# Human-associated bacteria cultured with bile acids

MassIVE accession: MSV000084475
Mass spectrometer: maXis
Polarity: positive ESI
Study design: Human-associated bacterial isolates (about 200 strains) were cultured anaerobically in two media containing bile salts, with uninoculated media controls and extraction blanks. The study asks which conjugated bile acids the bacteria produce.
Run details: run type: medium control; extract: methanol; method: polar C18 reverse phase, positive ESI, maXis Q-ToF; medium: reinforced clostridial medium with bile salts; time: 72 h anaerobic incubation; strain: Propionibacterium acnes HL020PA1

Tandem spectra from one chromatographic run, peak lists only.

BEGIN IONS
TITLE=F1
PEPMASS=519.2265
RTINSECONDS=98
84.0244 366
86.0763 566
102.0376 238
130.0364 143
141.0536 122
148.0455 186
155.0665 139
194.1062 186
197.1181 527
198.1021 124
213.0775 123
215.1286 999
225.1117 175
230.1308 193
241.0707 509
242.0760 124
243.1235 327
259.0816 734
END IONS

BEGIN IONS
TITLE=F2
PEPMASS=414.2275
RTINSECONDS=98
84.0245 209
84.0633 465
86.0396 211
86.0775 237
95.0424 304
102.0373 344
127.0716 999
129.0449 251
129.0858 415
143.0648 206
143.1055 256
147.0622 439
155.0668 992
167.0646 211
172.0608 197
187.0944 420
244.1152 233
286.1406 263
END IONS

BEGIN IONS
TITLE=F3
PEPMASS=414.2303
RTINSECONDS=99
84.0618 373
86.0776 686
110.0542 399
127.0705 688
129.0861 613
130.0342 759
143.1025 699
145.0480 243
147.0605 852
155.0676 999
156.0672 399
166.0741 272
167.0682 326
171.0636 388
187.0955 619
244.1215 489
368.2091 246
414.2273 370
END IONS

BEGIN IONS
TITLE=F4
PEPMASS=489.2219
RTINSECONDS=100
84.0244 462
86.0780 378
102.0360 227
129.0863 171
131.1003 168
141.0496 186
169.0881 174
186.0817 192
203.0919 437
217.0689 299
231.0868 421
244.0788 205
244.1215 222
245.1001 999
246.1055 302
262.1289 199
321.1114 164
358.1529 194
END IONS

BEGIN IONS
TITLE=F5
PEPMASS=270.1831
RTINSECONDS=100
86.0762 94
98.0416 294
113.0905 51
138.1123 71
141.0880 71
166.1080 89
183.1363 644
184.1401 52
211.1324 999
212.1356 81
253.1560 51
270.1829 292
END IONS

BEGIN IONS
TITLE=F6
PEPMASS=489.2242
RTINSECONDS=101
86.0747 457
101.0539 352
102.0371 781
129.0870 394
130.0333 289
140.0558 388
155.0656 352
159.0605 303
187.0573 339
187.1308 286
203.0934 999
217.0735 360
227.0557 374
242.1338 366
244.1223 278
245.0656 476
245.1021 886
262.1317 289
END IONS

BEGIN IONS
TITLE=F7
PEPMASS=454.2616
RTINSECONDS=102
84.0620 255
120.0622 211
126.0739 104
127.0735 172
129.0862 750
186.1101 166
187.0943 245
192.0881 99
211.0980 99
215.1279 999
216.1275 237
229.1404 113
240.1272 107
275.1285 185
337.1746 103
339.1096 110
353.1748 101
454.2668 196
END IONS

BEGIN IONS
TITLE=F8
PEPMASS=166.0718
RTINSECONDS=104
77.0179 78
78.9318 45
79.0332 61
84.9396 403
91.0339 193
92.0389 52
93.0510 84
103.0362 356
120.0633 999
120.9676 45
121.0656 63
END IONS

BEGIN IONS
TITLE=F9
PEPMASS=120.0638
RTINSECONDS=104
77.0185 183
78.0208 51
78.9654 111
91.0346 296
93.0551 53
102.0296 146
103.0355 999
105.0292 104
120.0633 126
END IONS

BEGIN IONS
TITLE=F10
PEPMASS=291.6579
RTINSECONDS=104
84.0246 719
84.0603 492
86.0762 408
110.0525 292
118.0703 357
120.0638 400
129.0849 999
130.0731 171
131.0655 339
132.0851 157
143.1032 391
147.0976 243
173.1135 164
181.1202 170
215.1272 413
219.1227 314
240.1238 642
244.1573 258
END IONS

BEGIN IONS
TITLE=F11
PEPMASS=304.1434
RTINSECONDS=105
84.0623 216
86.0393 77
86.0763 999
88.0191 114
104.0341 125
112.0686 108
120.0619 112
128.0181 85
129.0857 223
132.0844 393
143.1027 196
145.0449 125
147.0968 84
155.0673 79
159.0974 114
185.1504 135
189.1120 91
215.0759 96
END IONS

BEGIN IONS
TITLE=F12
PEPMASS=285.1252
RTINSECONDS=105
81.0219 81
83.0396 210
84.0217 93
84.9384 79
86.0762 200
100.0007 91
110.0534 999
116.0527 225
120.0632 513
136.0630 138
139.0344 87
143.1020 120
185.0904 89
195.0782 83
212.1057 607
257.1262 107
258.1307 79
285.1245 389
END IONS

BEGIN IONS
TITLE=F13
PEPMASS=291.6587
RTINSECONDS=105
84.0247 665
84.0600 351
85.0642 117
86.0395 122
86.0760 306
105.0513 146
110.0562 122
129.0857 999
132.0856 139
143.0998 201
147.0979 165
159.0663 226
179.1027 103
215.1282 405
228.1729 103
240.1270 630
260.1364 150
261.0042 114
END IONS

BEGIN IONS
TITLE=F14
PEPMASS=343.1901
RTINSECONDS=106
84.0244 346
84.0612 256
86.0767 222
93.0240 118
102.0374 110
110.0529 999
111.0565 151
127.0227 102
127.0708 409
129.0836 154
130.0484 115
132.0665 107
147.1008 244
153.0887 103
155.0666 319
173.0800 283
225.0873 100
251.0950 131
END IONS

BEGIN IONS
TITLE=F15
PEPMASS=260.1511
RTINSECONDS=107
83.0361 78
84.0243 105
84.0607 330
86.0756 999
100.0016 95
101.0524 83
102.0369 190
110.0544 172
113.0254 62
132.0851 460
136.0582 114
141.1351 61
143.1008 578
165.0258 66
183.0551 74
197.1200 65
238.1186 66
243.1591 65
END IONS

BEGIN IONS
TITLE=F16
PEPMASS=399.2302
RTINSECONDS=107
84.0611 299
86.0785 285
110.0520 415
120.0646 359
127.0712 185
129.0505 195
129.0860 728
148.0473 195
156.0598 204
158.0790 427
167.0770 232
175.1075 213
183.0944 197
197.1152 999
198.1136 181
244.0851 181
244.1184 334
399.2303 943
END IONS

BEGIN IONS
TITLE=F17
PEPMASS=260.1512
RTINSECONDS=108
84.0250 234
84.0594 493
86.0029 110
86.0762 999
88.0082 89
110.0515 244
120.0616 200
130.0402 157
130.0670 163
132.0855 704
143.1020 351
147.0976 127
157.1165 96
167.0691 161
169.1193 98
189.1091 290
197.1147 102
244.1590 93
END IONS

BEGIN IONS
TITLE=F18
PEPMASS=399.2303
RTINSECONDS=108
84.0242 307
84.0605 247
112.0710 160
115.0690 236
116.0509 300
129.0860 298
141.0819 162
143.0690 160
155.0670 218
156.0947 156
158.0776 198
166.0459 165
175.1052 599
183.1370 291
197.1169 614
315.1293 183
353.1310 154
399.2264 999
END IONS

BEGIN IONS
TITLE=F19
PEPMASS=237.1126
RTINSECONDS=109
84.0618 50
84.9416 80
91.0404 50
103.0360 187
116.0026 54
120.0630 999
121.0643 87
126.0336 54
131.0386 53
146.0779 47
147.0876 62
149.0428 45
166.0044 50
166.0714 117
182.0914 50
183.8985 92
197.0969 43
202.0710 60
END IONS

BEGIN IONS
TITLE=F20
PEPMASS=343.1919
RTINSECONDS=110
84.0603 172
86.0373 65
86.0765 298
110.0508 199
112.0754 62
127.0337 73
127.0700 999
129.0859 120
147.0986 105
155.0679 474
160.0640 71
173.0769 144
197.0808 66
217.0312 68
217.1202 70
225.1098 90
227.0997 66
341.2103 88
END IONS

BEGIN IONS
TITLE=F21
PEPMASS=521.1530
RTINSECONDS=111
84.0251 138
86.0770 129
102.0367 336
112.0343 75
129.0502 74
129.0876 75
130.0371 68
136.0625 83
146.0114 999
148.0461 168
188.0578 72
197.1165 181
215.1282 106
217.0536 209
241.0708 237
245.0491 208
259.0823 402
436.2222 79
END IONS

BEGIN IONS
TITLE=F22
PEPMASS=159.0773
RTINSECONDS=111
89.9199 85
90.9291 227
99.9150 81
105.0493 78
106.9723 105
107.0391 90
115.0355 442
117.0391 999
118.0455 130
124.0196 115
130.0484 909
131.9592 81
132.0670 843
133.0661 198
136.9174 112
142.0445 154
148.9652 54
159.0774 81
END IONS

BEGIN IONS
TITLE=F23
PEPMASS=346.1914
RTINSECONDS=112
84.0237 513
84.0625 230
86.0767 465
101.0539 150
102.0373 287
110.0549 245
126.0384 273
129.0897 237
130.0726 158
138.0731 183
155.1040 229
157.0824 388
171.0629 466
171.0877 131
173.1145 139
183.0988 773
188.0579 127
201.1107 999
END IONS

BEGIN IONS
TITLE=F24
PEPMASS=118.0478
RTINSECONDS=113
89.0195 187
90.0272 175
91.0350 999
103.0352 70
115.0389 129
116.0355 65
118.0481 506
END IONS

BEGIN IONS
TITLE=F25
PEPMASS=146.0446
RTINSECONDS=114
89.0198 62
91.0350 999
92.0393 130
103.0359 69
115.0359 93
116.0404 92
117.0391 363
118.0473 680
127.0372 60
143.0569 278
144.0647 337
END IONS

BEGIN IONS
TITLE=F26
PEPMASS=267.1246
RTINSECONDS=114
84.0240 79
84.0614 65
91.0371 75
103.0357 68
110.0540 48
112.0685 44
120.0636 999
131.0339 67
146.0437 153
158.0792 57
166.0724 259
167.0754 46
183.1346 49
188.0529 80
211.1296 87
252.1191 53
END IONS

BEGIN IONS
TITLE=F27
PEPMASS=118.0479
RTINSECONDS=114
78.9651 82
89.0193 328
90.0226 199
90.9356 43
91.0354 999
92.0403 83
95.0284 72
116.0405 46
118.0483 887
END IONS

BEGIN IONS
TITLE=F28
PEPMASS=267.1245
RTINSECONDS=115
84.0211 41
84.0593 47
91.0352 50
103.0356 100
110.0550 47
120.0636 999
121.0672 111
129.0857 46
146.0462 55
166.0698 178
167.0733 63
169.0863 43
175.1053 44
176.0936 42
183.1346 57
203.1070 60
211.1325 69
END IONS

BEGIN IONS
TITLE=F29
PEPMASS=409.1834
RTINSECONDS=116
144.0641 87
146.0442 236
159.0809 40
188.0582 999
189.0608 53
205.0842 157
206.0903 41
END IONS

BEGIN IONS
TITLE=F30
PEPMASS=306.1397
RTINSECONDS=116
84.0607 66
86.0756 57
98.0411 250
104.0363 87
110.0543 45
120.0633 150
129.0853 264
130.0486 97
133.0151 51
150.0469 51
175.0748 168
176.0830 59
200.0952 152
217.1208 420
218.1304 51
245.1173 999
246.1221 157
304.1704 138
END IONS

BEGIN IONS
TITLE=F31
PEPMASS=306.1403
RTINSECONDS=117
84.0608 67
86.0764 69
88.0203 53
91.0356 92
98.0416 130
104.0358 113
110.0542 56
120.0633 75
129.0860 388
150.0434 42
172.0964 50
175.0723 139
200.0941 198
217.1209 309
218.1237 76
245.1188 999
246.1199 100
304.1648 138
END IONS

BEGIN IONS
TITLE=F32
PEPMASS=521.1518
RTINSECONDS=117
84.0232 92
102.0372 74
110.0557 61
141.0527 63
146.0116 999
148.0421 64
188.0578 134
207.0641 62
217.0524 466
218.0585 86
241.0718 144
244.1177 163
245.0488 288
245.1197 66
249.1011 64
259.0818 158
330.1261 62
389.1386 64
END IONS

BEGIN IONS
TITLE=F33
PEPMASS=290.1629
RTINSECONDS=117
84.0228 266
84.0600 324
86.0767 999
95.0458 271
110.0544 285
129.0868 678
131.0652 224
132.0859 567
136.0576 264
140.0898 232
143.1041 719
159.0797 232
174.0123 269
189.1109 327
208.1014 256
215.0382 271
240.1238 229
261.0402 274
END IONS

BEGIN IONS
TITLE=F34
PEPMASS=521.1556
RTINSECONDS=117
84.0231 103
84.0603 78
100.0016 46
102.0348 54
130.0304 47
146.0116 999
148.0148 58
148.0435 69
195.0648 64
213.0764 100
217.0509 207
241.0724 118
242.0791 59
244.1211 89
245.0476 309
246.0510 49
259.0816 278
374.0941 44
END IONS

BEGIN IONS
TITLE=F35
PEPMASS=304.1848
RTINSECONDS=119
84.0618 110
86.0406 72
86.0750 98
91.0336 119
98.0407 137
100.0572 138
104.0341 111
120.0665 233
129.0853 288
132.0827 85
145.0802 190
150.0423 126
175.0723 74
200.0953 130
217.1243 413
245.1189 999
246.1170 124
287.1421 88
END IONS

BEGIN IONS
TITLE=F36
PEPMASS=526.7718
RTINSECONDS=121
110.0539 471
129.0855 230
159.0782 154
175.0978 195
181.0797 206
203.0907 999
204.0925 157
237.1088 217
244.1548 160
251.1313 284
258.1557 179
276.0287 187
341.2111 344
343.2268 157
346.1522 184
364.1368 198
422.2232 160
525.2336 179
END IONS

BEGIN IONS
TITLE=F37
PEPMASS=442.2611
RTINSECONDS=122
84.0224 47
86.0401 66
86.0763 216
113.0908 48
129.0865 59
130.0311 58
133.0442 187
147.0597 160
173.1167 93
185.1538 184
188.0625 42
213.0760 180
227.0868 82
230.1029 999
231.1062 108
242.1096 45
244.1193 424
245.1234 77
END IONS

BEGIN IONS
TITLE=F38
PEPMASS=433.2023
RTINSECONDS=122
86.0393 69
86.0771 45
110.0526 51
133.0488 40
140.0523 64
144.0680 52
146.0447 258
167.0696 45
188.0576 999
189.0612 131
205.0865 110
END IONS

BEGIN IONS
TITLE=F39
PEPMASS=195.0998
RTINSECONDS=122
82.9165 86
84.0611 206
86.0768 125
97.0453 97
98.0412 999
99.0453 83
106.0363 88
107.0303 443
120.0631 114
125.0889 86
127.9869 101
133.0615 134
135.0284 790
136.0383 88
164.0341 72
180.0940 121
186.9203 149
195.0976 255
END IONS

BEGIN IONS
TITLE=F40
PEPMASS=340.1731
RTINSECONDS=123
86.0398 120
86.0765 259
101.0515 148
110.0534 999
120.0632 309
130.0339 285
132.0646 111
147.0616 297
155.0780 430
166.0718 115
227.0927 256
244.1204 301
249.0866 285
266.1152 744
267.1174 106
288.1057 206
305.1286 328
323.1380 538
END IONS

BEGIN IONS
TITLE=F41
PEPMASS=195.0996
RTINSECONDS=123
84.0598 76
91.0337 90
98.0409 999
99.0387 67
102.9514 86
107.0325 496
112.0682 78
113.9709 74
116.9544 96
123.0713 72
129.0839 94
132.8913 159
133.0134 71
135.0286 772
152.9366 80
154.1051 94
168.0915 108
195.0998 672
END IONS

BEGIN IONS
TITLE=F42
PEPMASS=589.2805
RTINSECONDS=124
115.0341 50
157.0471 51
187.0957 514
188.0993 95
198.0761 79
202.0689 335
259.0919 97
268.0805 93
275.1286 54
285.1107 999
286.1084 94
303.1205 332
304.1184 70
356.1944 50
357.1739 80
384.1816 198
385.1763 83
402.1875 61
END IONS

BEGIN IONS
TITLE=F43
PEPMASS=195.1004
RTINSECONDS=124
84.0236 56
84.0607 47
89.0003 41
91.0358 54
98.0414 999
99.0412 64
107.0310 203
108.0418 66
125.0878 51
134.9826 64
135.0289 383
139.0145 50
146.9411 48
154.0569 138
156.0204 50
174.9666 70
195.0990 745
END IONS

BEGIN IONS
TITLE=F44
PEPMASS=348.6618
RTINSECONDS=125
84.0608 278
86.0763 866
101.0510 216
110.0533 831
111.0568 235
116.0529 700
120.0636 246
136.0594 205
137.0627 161
147.0614 164
157.0825 999
158.0805 233
159.0627 173
173.1109 202
205.0892 967
232.0891 159
233.0868 179
340.1239 269
END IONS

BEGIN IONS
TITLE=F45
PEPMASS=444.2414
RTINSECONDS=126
86.0765 145
87.0360 50
130.0337 215
147.0612 683
148.0648 45
173.1150 330
185.1519 47
213.0770 104
227.0923 127
230.1011 153
244.1192 999
245.1228 137
END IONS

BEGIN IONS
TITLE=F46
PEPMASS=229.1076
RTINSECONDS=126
84.0241 595
86.0765 548
116.0528 999
117.0552 48
118.0678 81
135.9291 42
138.0755 65
182.1175 43
183.1015 56
END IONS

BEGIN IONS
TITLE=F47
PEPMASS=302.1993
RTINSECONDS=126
84.0241 87
84.0610 87
86.0399 80
86.0760 999
101.0568 111
130.0323 93
136.0213 57
145.0829 218
147.0300 63
157.0503 61
163.0506 66
199.1719 190
213.1060 70
215.1162 72
217.0661 58
237.8768 61
257.0374 57
275.0788 67
END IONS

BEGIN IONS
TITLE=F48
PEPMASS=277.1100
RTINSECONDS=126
84.0213 224
86.0399 220
86.0775 652
91.0352 446
100.0041 410
103.0370 183
110.0551 239
112.0036 999
118.0453 210
119.0320 186
120.0640 895
130.0171 220
136.0584 179
146.0123 384
158.0136 977
166.0716 577
203.0704 159
231.1351 152
END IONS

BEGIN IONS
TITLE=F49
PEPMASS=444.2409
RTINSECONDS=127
84.0239 44
86.0772 164
130.0335 160
147.0610 628
173.1147 315
227.0931 179
230.1028 189
244.1189 999
245.1206 128
END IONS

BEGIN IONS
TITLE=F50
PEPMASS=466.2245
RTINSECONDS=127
84.0258 183
86.0770 203
104.0338 164
120.0622 162
136.0544 156
156.0630 159
183.1356 256
235.0976 175
244.0814 159
279.1208 224
292.1631 193
338.1616 305
405.2088 154
433.8647 209
449.1988 263
449.2304 177
450.2041 279
466.2211 999
END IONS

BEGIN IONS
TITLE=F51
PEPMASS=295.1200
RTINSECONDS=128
84.0247 310
84.0610 230
84.9410 97
107.0326 92
110.0527 180
115.0340 83
120.0641 999
121.0685 104
129.0840 70
131.0329 84
137.1012 104
166.0753 290
173.1168 78
176.0834 116
182.1152 123
186.0780 128
231.0994 84
287.1469 100
END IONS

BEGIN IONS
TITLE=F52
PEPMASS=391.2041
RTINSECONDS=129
86.0397 139
86.0769 240
112.0670 145
120.0644 565
129.0879 304
150.0752 187
164.0943 393
189.0753 488
197.1237 144
210.1012 128
212.1205 173
230.1289 713
231.1310 153
307.1554 278
309.1723 999
339.1818 228
355.1818 253
357.1955 281
END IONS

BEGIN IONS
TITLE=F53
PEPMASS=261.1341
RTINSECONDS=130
84.0241 509
84.0602 342
86.0765 999
87.0797 55
95.0375 51
102.0386 48
104.0349 76
110.0497 51
111.0373 51
122.0430 58
129.0851 96
130.0909 54
132.0892 44
136.0612 92
141.0896 55
142.0150 78
150.0449 62
195.0641 66
END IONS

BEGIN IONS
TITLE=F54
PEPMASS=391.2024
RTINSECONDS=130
86.0764 170
116.0499 107
120.0630 196
164.0927 170
175.1031 137
189.0725 432
194.1101 125
196.1217 90
198.1030 138
212.1166 210
216.1126 123
230.1273 999
242.0969 102
248.1419 186
263.1631 119
307.1577 247
309.1747 465
357.2006 137
END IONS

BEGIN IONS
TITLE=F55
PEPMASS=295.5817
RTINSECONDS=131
84.0261 158
84.0607 490
107.0324 144
110.0565 211
120.0622 999
127.9954 135
129.0844 170
130.0605 121
166.0712 496
173.0612 103
182.1158 152
210.0827 222
219.1094 113
231.1046 113
249.1784 103
266.9641 103
277.1088 115
281.0818 107
END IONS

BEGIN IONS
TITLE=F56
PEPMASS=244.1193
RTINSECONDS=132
84.0242 80
84.0605 126
86.0761 93
110.0558 266
127.0679 119
129.0861 240
130.0710 216
132.0952 93
141.0494 94
143.9994 77
147.0950 137
162.8820 99
169.1211 96
170.0892 80
197.0773 999
204.0516 80
204.0786 89
216.0620 99
END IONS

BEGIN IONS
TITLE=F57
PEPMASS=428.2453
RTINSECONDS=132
84.0602 89
86.0759 167
101.0520 54
114.0485 152
116.0534 58
129.0858 157
130.0333 180
143.0655 44
147.0622 475
148.0575 59
157.1192 83
169.1211 62
213.0674 71
227.0903 150
244.1179 999
245.1233 104
345.1343 47
375.1506 56
END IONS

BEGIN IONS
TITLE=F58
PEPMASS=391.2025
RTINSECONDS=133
84.0603 110
86.0762 141
110.0534 119
116.0517 84
120.0620 107
129.0862 73
136.0607 86
164.0924 105
170.1022 84
189.0732 119
194.1041 102
212.1149 144
230.1287 999
307.1566 304
308.1602 113
309.1743 292
310.1805 93
355.1777 277
END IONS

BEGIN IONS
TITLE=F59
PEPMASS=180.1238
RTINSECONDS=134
84.0601 999
84.9782 92
86.0239 78
86.0755 155
106.9997 104
110.0073 82
113.9453 153
117.9167 82
118.0488 108
137.0997 82
145.0245 102
146.9565 80
147.0768 121
151.0923 106
157.9593 92
165.0906 78
176.9889 80
180.1270 92
END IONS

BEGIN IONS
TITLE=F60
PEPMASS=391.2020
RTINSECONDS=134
84.0245 114
84.0609 147
86.0401 115
86.0773 177
116.0520 104
120.0638 142
127.0696 87
129.0851 119
164.0917 224
189.0719 181
212.1151 250
213.1168 108
216.1114 149
230.1272 999
231.1301 146
307.1578 233
309.1725 249
355.1797 208
END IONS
